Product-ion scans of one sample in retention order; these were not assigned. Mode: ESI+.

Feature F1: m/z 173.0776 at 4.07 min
97.0910,12;112.0254,22;122.0216,8;125.9855,7;128.0583,10
130.0619,13;131.0563,10;138.0177,13;149.9417,8;150.0148,21
151.9370,18;154.1330,10;161.0658,14;173.0794,100

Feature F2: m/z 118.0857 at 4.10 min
98.0180,18;118.0858,100

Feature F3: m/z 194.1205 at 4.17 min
112.0264,6;131.0021,6;135.0466,21;137.9722,14;164.9802,9
167.0240,6;169.9592,11;177.0049,9;187.0932,9;191.0189,7
194.1184,100

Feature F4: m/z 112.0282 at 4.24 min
75.0069,3;88.0232,17;88.9509,4;93.0200,18;93.0662,6
98.0164,7;99.0201,32;103.0253,8;110.0137,8;112.0285,100

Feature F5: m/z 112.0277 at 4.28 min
75.0070,4;84.0127,4;90.0161,4;93.0198,31;97.0074,5
98.9953,4;99.0185,14;106.0302,4;109.0184,3;112.0285,100

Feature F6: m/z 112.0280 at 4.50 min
82.9831,6;88.0055,3;90.0153,12;90.9479,3;93.0205,19
97.0280,4;99.0189,14;100.9413,3;109.0181,4;109.0401,4
112.0289,100

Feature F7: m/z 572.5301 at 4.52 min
112.9809,4;117.9596,5;130.9994,20;149.0105,7;168.9506,5
223.0545,9;233.0388,5;239.9163,5;321.9376,5;362.2509,7
373.0588,6;382.9198,4;423.2863,6;424.4893,4;429.9015,6
449.0243,5;453.9421,6;526.5073,100;527.0089,18;528.4915,4
535.5127,5;536.5096,4;542.4972,5;543.5060,5;543.9581,6
546.9844,5;550.0295,5;565.9712,6

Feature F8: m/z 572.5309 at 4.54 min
98.9744,5;122.1448,8;131.0012,9;149.0117,7;208.0621,5
228.9982,5;266.9268,4;274.9904,4;299.9236,4;307.1106,6
317.9436,4;322.2175,4;338.8439,5;341.9350,5;358.9480,5
359.2589,4;396.9801,5;432.1341,5;446.8880,4;450.2105,4
451.4903,7;480.7327,4;487.0192,5;526.5060,100;526.6787,5
527.0111,26;527.4839,5;528.5187,5

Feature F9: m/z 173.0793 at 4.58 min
112.0998,7;114.9942,9;122.0201,9;130.9982,6;132.0059,5
147.0041,5;149.0012,6;149.9425,7;150.0187,20;153.0661,7
154.0835,4;155.9494,4;167.9554,5;167.9718,6;173.0794,100

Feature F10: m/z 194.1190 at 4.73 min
103.0724,8;120.0830,11;131.9725,6;133.0937,10;135.0454,26
136.9904,6;148.9791,9;149.0125,23;149.9474,5;152.9520,9
155.0699,3;156.0421,8;157.0073,7;157.0394,5;158.0251,8
164.9834,8;175.0889,7;194.1218,100

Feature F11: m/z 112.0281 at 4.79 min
82.9815,4;88.0045,6;89.0179,11;89.0742,3;90.0170,16
93.0202,22;94.0175,4;98.9891,7;99.0201,25;100.0282,7
112.0283,100

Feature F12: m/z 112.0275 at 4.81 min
75.0095,6;79.0145,4;84.0146,13;87.0184,6;88.0035,5
88.0245,7;90.0048,8;90.0147,9;93.0202,11;99.0223,11
100.0278,11;100.9390,3;106.0250,5;108.9588,5;109.0074,5
109.0296,6;112.0283,100

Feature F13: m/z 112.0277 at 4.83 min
75.0210,3;84.0146,19;86.0161,10;87.0011,8;90.0161,8
91.9837,8;93.0186,15;97.0068,7;98.0217,8;99.0202,27
100.0153,8;100.0296,5;103.0135,8;109.9331,6;112.0301,100

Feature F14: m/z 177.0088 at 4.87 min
98.9726,67;119.0452,100;131.0637,42;134.0199,28;149.0141,95
153.9931,72;158.0215,30;167.0243,58;177.0056,81

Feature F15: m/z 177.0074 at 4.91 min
91.0494,26;118.9272,28;119.0438,9;131.0028,46;135.0043,25
137.0176,21;137.9826,20;140.9985,16;149.0140,48;158.0950,14
158.9524,23;167.0255,38;177.0101,100

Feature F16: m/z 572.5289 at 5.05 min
95.0087,6;111.1140,7;112.9949,8;130.9990,15;149.0106,6
164.9918,7;188.0029,8;247.9391,6;250.0143,6;256.9675,5
321.9196,8;337.2183,6;361.1208,6;376.0404,6;390.9970,11
398.8488,6;433.4774,7;478.7870,6;484.1302,10;487.3080,9
498.4815,14;526.4697,15;526.5096,100;527.0079,28;527.5214,10
543.5010,10;552.0967,6;565.9517,6

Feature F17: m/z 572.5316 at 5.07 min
131.0076,8;149.0102,9;193.1172,5;221.9446,5;241.1391,4
247.9327,7;249.0766,4;261.1028,7;263.9172,5;350.1164,4
365.9881,4;397.8936,5;405.2679,6;424.9490,5;434.9521,4
447.7770,4;451.4878,8;472.8194,5;494.7075,5;495.0301,4
498.4925,5;501.4890,5;525.6225,6;526.5064,100;526.9470,4
527.0083,28;535.5078,5;566.9733,5

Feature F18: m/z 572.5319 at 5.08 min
96.0099,5;115.9597,5;130.9966,5;174.8808,5;233.0397,5
234.9163,7;236.9633,6;238.9582,7;247.9309,5;250.9025,5
295.0137,4;337.2010,15;339.0447,6;339.9415,4;340.2366,5
350.0152,7;463.0305,5;493.0674,6;497.0037,6;507.8889,8
525.6220,5;526.5059,100;527.0106,18;527.0518,7;528.5113,8
529.7352,5;531.4945,8;565.9684,12

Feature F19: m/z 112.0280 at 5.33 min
75.0069,9;81.0109,8;82.9788,7;85.0532,5;88.0254,15
88.9488,7;90.8769,4;93.0194,37;97.0098,9;98.0018,9
98.0140,10;99.0233,19;103.0217,5;112.0288,100

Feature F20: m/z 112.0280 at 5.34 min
84.0145,23;88.0039,13;88.1195,3;90.0148,13;90.9473,4
93.0187,12;98.0110,6;99.0205,13;103.0207,9;112.0271,100

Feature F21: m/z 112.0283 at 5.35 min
75.0093,13;81.0105,11;93.0204,18;94.0217,7;97.0095,12
97.0228,13;99.0203,12;107.0196,8;112.0279,100

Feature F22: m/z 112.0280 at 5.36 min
84.0086,8;88.0209,4;90.0149,5;93.0203,31;97.0226,6
98.0188,5;99.0194,18;106.0299,4;109.0217,6;110.0228,5
112.0281,100

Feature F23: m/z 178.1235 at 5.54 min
74.9290,5;100.9924,5;112.9905,4;119.0496,5;131.0007,16
149.0166,6;159.0063,11;178.1246,100

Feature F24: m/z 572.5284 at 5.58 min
112.9831,10;120.0798,8;146.0125,9;149.0118,14;167.0233,13
175.0331,8;247.9294,16;278.0308,10;302.0461,10;311.9670,12
339.2247,11;339.3308,8;384.0601,11;396.1634,13;398.9880,10
432.0695,11;442.4920,12;455.1528,11;480.2911,9;480.9944,11
507.5140,10;526.5086,100;527.0110,65;531.5162,11;535.5216,8
538.2557,14;540.5188,16;543.4920,15

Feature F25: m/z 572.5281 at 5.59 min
131.0000,7;149.0136,5;167.0351,6;185.0188,5;223.0489,4
249.9023,4;250.0887,4;268.0232,5;304.0308,5;316.0208,4
339.2116,4;339.9396,4;377.0728,6;389.9949,5;437.0841,4
442.4989,4;497.0940,4;497.9452,5;499.1086,4;500.5176,5
508.4889,4;526.5051,100;527.0138,24;528.4971,7;540.5076,6
548.9758,4;565.9647,8;569.2732,5

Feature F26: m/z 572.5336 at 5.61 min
100.9895,10;131.0022,11;136.0605,5;149.0078,5;150.0104,8
167.0184,7;187.0496,5;198.9822,6;237.0467,8;246.9216,6
255.0083,5;286.9100,7;313.0052,5;320.9226,7;338.2168,5
339.9559,5;344.2110,5;391.1644,6;433.1570,8;447.0796,7
497.0047,6;507.4933,5;526.5070,100;527.0129,24;527.5074,15
545.9338,8;547.0052,6;565.9570,8

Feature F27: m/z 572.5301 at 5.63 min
149.0111,21;151.0138,10;159.0069,11;169.0150,9;184.9892,12
197.0803,9;214.9525,12;244.0592,10;277.0498,10;306.0183,14
333.0238,13;337.2027,14;342.0893,11;355.2207,10;361.9503,12
421.4351,15;439.0363,16;465.1006,10;495.2627,9;505.2355,16
526.5106,100;526.8904,12;527.0090,28;528.5183,10;530.4803,9
532.0097,12;535.5010,14;565.9594,20

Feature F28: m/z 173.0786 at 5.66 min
96.9326,11;99.0006,15;110.9757,6;130.9916,5;131.9304,13
132.0074,7;134.0056,8;139.0540,18;149.0111,10;149.9392,9
150.0137,40;167.0242,12;167.9465,11;173.0801,100

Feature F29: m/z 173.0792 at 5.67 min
86.0988,9;88.0396,6;104.0089,13;125.9657,6;125.9910,6
131.9350,20;132.0009,17;133.9252,4;149.9350,6;150.0132,12
151.9377,8;152.0006,7;173.0792,100

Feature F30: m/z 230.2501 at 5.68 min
115.0675,13;152.9975,11;164.9463,13;175.1210,9;177.0679,16
191.9758,11;205.0388,10;207.0339,9;208.9698,4;212.2322,9
230.2509,100

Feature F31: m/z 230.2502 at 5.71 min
133.9624,3;158.0856,8;161.0190,6;167.0223,9;169.0280,8
172.9508,6;173.9970,6;181.0197,6;186.9864,11;189.9789,6
208.9703,7;209.0682,11;211.1254,6;230.2509,100

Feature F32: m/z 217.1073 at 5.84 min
95.0848,13;112.0326,11;123.1129,11;134.9965,9;149.0075,14
149.1057,7;170.9572,8;171.9430,4;177.0011,10;178.9751,8
181.0921,15;192.9662,5;194.0556,15;195.0178,16;196.0135,9
202.1291,25;211.1443,12;211.9815,8;217.1066,100

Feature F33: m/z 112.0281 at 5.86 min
75.0095,11;79.0174,12;83.0608,4;84.0120,6;88.0033,8
88.9974,7;90.0124,4;93.0208,27;97.0294,6;98.9468,5
100.0336,6;102.0245,4;107.0236,8;109.0165,8;109.9707,4
112.0269,100

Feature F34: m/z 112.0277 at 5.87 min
75.0086,12;84.0134,13;88.9973,6;89.9672,7;93.0209,35
97.0264,7;99.0201,14;101.0834,3;107.0213,5;112.0287,100

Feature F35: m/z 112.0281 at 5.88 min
75.0078,22;79.0168,14;88.0012,11;88.0226,26;90.0146,20
91.0645,10;93.0195,31;97.0094,10;99.0211,25;100.0151,19
103.0232,42;107.0122,12;109.0114,5;112.0285,100

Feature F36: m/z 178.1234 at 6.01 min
119.0451,7;131.0040,15;137.1069,7;141.1175,6;149.0099,52
152.1047,6;169.0162,9;172.9791,11;178.1252,100

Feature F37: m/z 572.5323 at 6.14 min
95.0085,7;100.9908,7;112.9930,10;130.9997,24;137.0606,8
145.0838,6;167.0222,7;168.9749,8;179.0211,7;184.9132,10
230.9360,7;234.9743,6;236.0577,10;264.1364,7;267.1590,6
321.2162,6;321.9288,10;347.9363,7;391.4567,6;400.1083,8
405.2656,6;451.9643,7;505.6920,7;526.5079,100;535.5006,13
537.0205,7;565.9564,8;566.9749,7

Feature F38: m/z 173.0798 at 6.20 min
131.0032,15;131.9315,8;132.0030,7;132.9267,6;136.1293,12
150.0201,28;151.1976,14;166.0162,5;173.0830,100

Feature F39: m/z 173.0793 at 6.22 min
84.9582,8;122.0209,11;132.0056,25;135.0544,10;139.0121,10
149.9376,6;149.9583,8;150.0145,10;157.0470,9;167.0247,7
167.9362,7;173.0795,100

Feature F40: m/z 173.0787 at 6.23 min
85.0627,8;130.0605,10;132.0058,32;149.9362,21;150.0159,47
150.8966,8;151.0204,11;161.0719,12;166.0105,10;173.0785,100

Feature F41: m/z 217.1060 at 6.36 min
128.9846,9;130.9989,15;135.1141,8;145.0153,11;149.0809,14
172.1302,8;173.0772,10;194.9492,13;195.0217,18;213.0118,15
217.1029,100

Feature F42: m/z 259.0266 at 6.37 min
98.9732,13;111.1088,12;131.0023,24;132.9967,16;149.0147,27
166.9797,29;175.0312,11;184.9862,46;186.9797,10;191.0088,10
202.1392,13;202.9912,12;214.0255,12;222.9991,9;223.0493,100
224.0607,10;237.1419,15;241.0649,15;257.2479,5;259.0231,24

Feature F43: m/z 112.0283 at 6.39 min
78.9968,8;79.8889,4;79.9958,6;82.9775,5;84.0137,6
88.0211,6;88.9515,4;90.0148,20;93.0207,33;97.0081,10
99.0200,14;106.0167,8;107.0192,9;112.0274,100

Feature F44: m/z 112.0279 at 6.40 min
75.0137,6;84.0154,15;89.0021,7;90.0145,13;93.0174,20
93.0504,6;99.0165,15;107.0203,7;110.0181,8;112.0271,100

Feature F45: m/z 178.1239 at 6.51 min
97.9927,10;112.0292,11;119.0463,8;131.0024,30;149.0112,24
149.0649,17;161.8512,4;164.0295,4;167.0224,9;168.0224,12
178.1267,100

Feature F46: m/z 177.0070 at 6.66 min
86.9740,42;97.9867,52;112.0263,41;119.0495,41;121.0326,35
131.0042,85;132.0047,26;148.9890,25;149.0096,52;150.0159,26
152.9766,38;154.9429,29;155.9738,58;158.0761,32;167.0289,100
170.9822,39

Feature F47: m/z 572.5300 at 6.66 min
131.0022,10;149.0127,11;167.0235,14;206.9961,11;268.9258,12
272.9508,11;290.8655,13;307.0312,19;312.9337,11;367.9319,10
370.0350,11;403.0205,22;413.0381,13;420.9935,13;433.0555,10
433.9352,12;445.0634,14;451.4886,22;471.5493,14;471.9596,16
478.7911,12;497.9312,11;525.1910,14;526.5057,100;526.7327,17
528.4958,10;540.5098,12;544.0036,12

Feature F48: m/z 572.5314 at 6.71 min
109.1034,11;117.0692,10;120.0884,12;146.1669,11;150.0147,8
169.0132,12;185.9492,10;236.9573,9;246.9342,9;299.9402,8
364.1626,8;368.6538,12;369.1152,8;402.2027,10;415.9079,13
430.0084,10;449.1766,10;451.4732,9;453.9343,10;484.6554,12
525.9129,10;526.3959,9;526.5037,100;527.0107,27;535.5051,12
535.5519,9;536.0112,9;570.9253,10

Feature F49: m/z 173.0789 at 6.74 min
131.9257,7;131.9976,10;151.9354,8;151.9876,9;173.0789,100

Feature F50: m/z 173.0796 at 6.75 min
90.0528,6;90.9034,8;115.0336,5;125.9859,4;130.0588,7
131.9286,25;132.0076,9;149.9417,16;150.0142,7;154.9710,8
173.0807,100

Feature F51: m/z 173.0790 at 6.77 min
81.0675,8;125.9689,8;130.0603,31;131.0043,13;132.0031,15
132.1016,7;144.0503,6;149.9455,8;150.0132,20;151.9213,5
155.0118,11;155.1098,7;162.0874,9;173.0820,100

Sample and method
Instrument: maXis
Study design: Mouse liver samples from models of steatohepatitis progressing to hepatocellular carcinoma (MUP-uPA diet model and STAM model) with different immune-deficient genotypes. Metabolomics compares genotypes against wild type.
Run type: blank
Study: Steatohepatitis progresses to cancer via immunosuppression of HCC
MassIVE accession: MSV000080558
